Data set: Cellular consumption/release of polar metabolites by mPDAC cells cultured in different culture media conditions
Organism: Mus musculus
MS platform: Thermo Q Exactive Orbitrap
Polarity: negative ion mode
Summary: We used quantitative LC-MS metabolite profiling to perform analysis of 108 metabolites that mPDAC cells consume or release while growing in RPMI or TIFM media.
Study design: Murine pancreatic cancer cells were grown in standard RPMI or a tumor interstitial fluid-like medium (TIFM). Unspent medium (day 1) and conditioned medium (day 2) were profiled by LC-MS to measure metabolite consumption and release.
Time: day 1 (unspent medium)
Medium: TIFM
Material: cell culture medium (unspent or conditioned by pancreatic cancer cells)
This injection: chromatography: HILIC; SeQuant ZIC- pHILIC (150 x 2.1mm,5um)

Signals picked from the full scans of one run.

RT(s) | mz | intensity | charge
456 | 336.901 | 8.8e4 | -
456 | 277.966 | 6.5e4 | -
456 | 258.923 | 6.4e4 | -
456 | 77.015 | 6.1e4 | -
456 | 197.960 | 3.8e4 | -
456 | 237.952 | 3.6e4 | -
456 | 339.994 | 3.5e4 | -
456 | 370.872 | 3.3e4 | -
456 | 637.898 | 3.1e4 | -
456 | 90.972 | 3.0e4 | -
456 | 450.984 | 2.4e4 | -
456 | 485.137 | 2.3e4 | -
456 | 172.967 | 2.2e4 | -
456 | 103.023 | 2.2e4 | -
456 | 209.936 | 2.1e4 | -
456 | 93.010 | 2.1e4 | -
456 | 316.121 | 2.0e4 | -
456 | 474.847 | 2.0e4 | -
456 | 523.382 | 1.9e4 | -
456 | 365.991 | 1.9e4 | -
457 | 199.039 | 2.7e5 | 1
457 | 171.068 | 1.2e5 | -
457 | 263.146 | 1.0e5 | -
457 | 270.113 | 3.6e4 | -
457 | 126.906 | 2.7e4 | -
457 | 261.139 | 2.0e4 | -
458 | 166.027 | 1.8e5 | -
458 | 336.010 | 3.9e4 | -
458 | 368.017 | 3.7e4 | -
458 | 104.004 | 2.0e4 | -
458 | 297.920 | 2.0e4 | -
459 | 128.073 | 1.8e5 | 1
459 | 116.068 | 5.2e4 | -
459 | 212.061 | 3.8e4 | -
459 | 311.954 | 2.8e4 | -
459 | 233.976 | 2.7e4 | -
459 | 115.004 | 2.6e4 | -
459 | 145.057 | 2.1e4 | -
459 | 221.156 | 2.0e4 | -
459 | 662.392 | 2.0e4 | -
461 | 162.044 | 1.1e5 | -
461 | 241.107 | 5.4e4 | -
461 | 358.883 | 3.1e4 | -
461 | 172.994 | 2.3e4 | -
461 | 436.861 | 2.3e4 | -
462 | 159.068 | 3.7e4 | -
462 | 81.046 | 2.4e4 | -
462 | 104.004 | 2.0e4 | -
463 | 398.876 | 3.3e4 | -
463 | 159.470 | 2.9e4 | -
463 | 156.945 | 2.4e4 | -
463 | 195.161 | 2.3e4 | -
463 | 76.873 | 2.2e4 | -
464 | 184.970 | 4.6e4 | -
464 | 140.920 | 2.5e4 | -
464 | 116.084 | 2.0e4 | -
465 | 151.020 | 8.5e4 | -
465 | 298.916 | 6.9e4 | -
465 | 151.019 | 5.4e4 | -
465 | 249.105 | 4.9e4 | -
465 | 280.071 | 4.2e4 | -
465 | 80.966 | 4.0e4 | -
465 | 290.896 | 3.6e4 | -
465 | 117.070 | 3.1e4 | -
465 | 257.927 | 2.0e4 | -
465 | 138.021 | 1.9e4 | -
467 | 122.969 | 6.4e4 | -
467 | 285.088 | 5.2e4 | -
467 | 230.954 | 4.3e4 | -
467 | 232.952 | 4.1e4 | -
467 | 323.033 | 3.2e4 | -
467 | 320.898 | 3.1e4 | -
467 | 150.020 | 3.0e4 | -
467 | 290.022 | 3.0e4 | -
467 | 142.918 | 2.5e4 | -
467 | 463.205 | 2.5e4 | -
467 | 160.951 | 2.3e4 | -
467 | 334.157 | 2.2e4 | -
467 | 215.058 | 2.1e4 | -
467 | 116.961 | 2.0e4 | -
468 | 152.024 | 2.1e5 | 1
468 | 137.988 | 1.3e5 | -
468 | 389.161 | 6.3e4 | -
468 | 96.986 | 5.7e4 | -
468 | 228.934 | 5.4e4 | -
468 | 256.034 | 4.5e4 | -
468 | 325.044 | 3.7e4 | -
468 | 250.953 | 3.6e4 | -
468 | 86.000 | 3.1e4 | -
468 | 194.942 | 3.0e4 | -
468 | 346.942 | 2.9e4 | -
468 | 156.044 | 2.8e4 | -
468 | 420.858 | 2.7e4 | -
468 | 220.938 | 2.4e4 | -
469 | 213.002 | 5.5e4 | -
469 | 94.972 | 3.0e4 | -
469 | 235.010 | 2.8e4 | -
469 | 185.966 | 2.6e4 | -
470 | 151.022 | 1.1e5 | -
470 | 173.010 | 8.0e4 | -
470 | 384.961 | 3.7e4 | -
470 | 134.974 | 3.1e4 | -
470 | 137.942 | 2.5e4 | -
470 | 151.047 | 2.3e4 | -
470 | 477.221 | 2.2e4 | -
470 | 376.894 | 2.0e4 | -
471 | 166.959 | 6.5e4 | -
471 | 162.962 | 4.4e4 | -
471 | 276.533 | 3.3e4 | -
471 | 199.002 | 2.8e4 | -
471 | 215.027 | 2.4e4 | -
471 | 143.036 | 2.4e4 | -
471 | 155.948 | 2.3e4 | -
471 | 151.007 | 2.3e4 | -
471 | 284.270 | 2.2e4 | -
471 | 175.956 | 2.1e4 | -
471 | 108.021 | 2.1e4 | -
473 | 173.058 | 5.5e4 | -
473 | 286.914 | 3.9e4 | -
474 | 208.936 | 1.8e5 | -
474 | 282.087 | 5.6e4 | -
474 | 101.025 | 3.6e4 | -
474 | 120.050 | 3.2e4 | -
474 | 156.007 | 2.8e4 | -
474 | 200.097 | 2.6e4 | -
474 | 206.952 | 2.4e4 | -
474 | 297.155 | 2.3e4 | -
474 | 87.046 | 2.0e4 | -
474 | 259.923 | 1.9e4 | -
475 | 198.956 | 1.4e5 | -
475 | 164.985 | 2.5e4 | -
475 | 294.906 | 2.3e4 | -
475 | 113.025 | 2.0e4 | -
476 | 154.949 | 2.4e5 | -
476 | 187.099 | 8.8e4 | -
476 | 333.137 | 3.4e4 | -
476 | 128.998 | 2.5e4 | -
477 | 288.024 | 9.9e4 | -
477 | 355.069 | 5.8e4 | -
477 | 145.985 | 2.1e4 | -
479 | 293.041 | 5.5e4 | -
479 | 210.046 | 2.6e4 | -
480 | 191.021 | 1.6e5 | -
480 | 301.128 | 1.1e5 | -
480 | 187.063 | 3.2e4 | -
480 | 180.099 | 3.1e4 | -
480 | 164.037 | 2.3e4 | -
480 | 163.091 | 2.1e4 | -
481 | 337.036 | 2.0e5 | -
481 | 416.010 | 1.4e5 | -
481 | 120.068 | 8.0e4 | -
481 | 340.029 | 7.3e4 | -
481 | 276.014 | 6.8e4 | -
481 | 94.973 | 2.6e4 | -
481 | 359.979 | 2.6e4 | -
482 | 276.160 | 1.3e5 | -
482 | 117.930 | 6.8e4 | -
482 | 143.109 | 3.8e4 | -
482 | 244.966 | 3.7e4 | -
482 | 94.990 | 2.9e4 | -
482 | 245.158 | 2.1e4 | -
483 | 164.075 | 2.3e5 | -
483 | 138.068 | 1.5e5 | -
483 | 503.104 | 1.0e5 | -
483 | 282.036 | 9.6e4 | -
483 | 118.070 | 8.0e4 | -
483 | 290.140 | 7.4e4 | -
483 | 74.024 | 7.2e4 | -
483 | 187.110 | 7.1e4 | -
483 | 398.133 | 4.7e4 | -
485 | 123.049 | 6.6e4 | -
485 | 502.107 | 6.1e4 | -
486 | 198.036 | 1.5e5 | -
486 | 257.006 | 7.4e4 | -
486 | 662.410 | 6.2e4 | -
486 | 495.118 | 5.6e4 | -
486 | 304.018 | 4.8e4 | -
486 | 136.051 | 4.1e4 | -
486 | 143.073 | 3.7e4 | -
486 | 113.812 | 3.1e4 | -
487 | 417.141 | 1.5e5 | -
487 | 188.094 | 1.4e5 | -
487 | 91.949 | 7.3e4 | -
487 | 132.031 | 7.2e4 | -
487 | 112.053 | 6.9e4 | -
487 | 215.094 | 5.5e4 | -
487 | 133.056 | 5.3e4 | -
487 | 98.026 | 4.2e4 | -
487 | 74.201 | 3.1e4 | -
488 | 321.172 | 2.5e5 | -
488 | 238.004 | 2.3e5 | -
488 | 321.127 | 2.2e5 | -
488 | 74.024 | 1.8e5 | -
488 | 424.130 | 1.6e5 | -
488 | 156.051 | 1.5e5 | -
488 | 865.185 | 9.5e4 | -
488 | 89.044 | 9.4e4 | -
488 | 668.205 | 8.4e4 | -
488 | 293.178 | 7.5e4 | -
488 | 256.744 | 6.5e4 | -
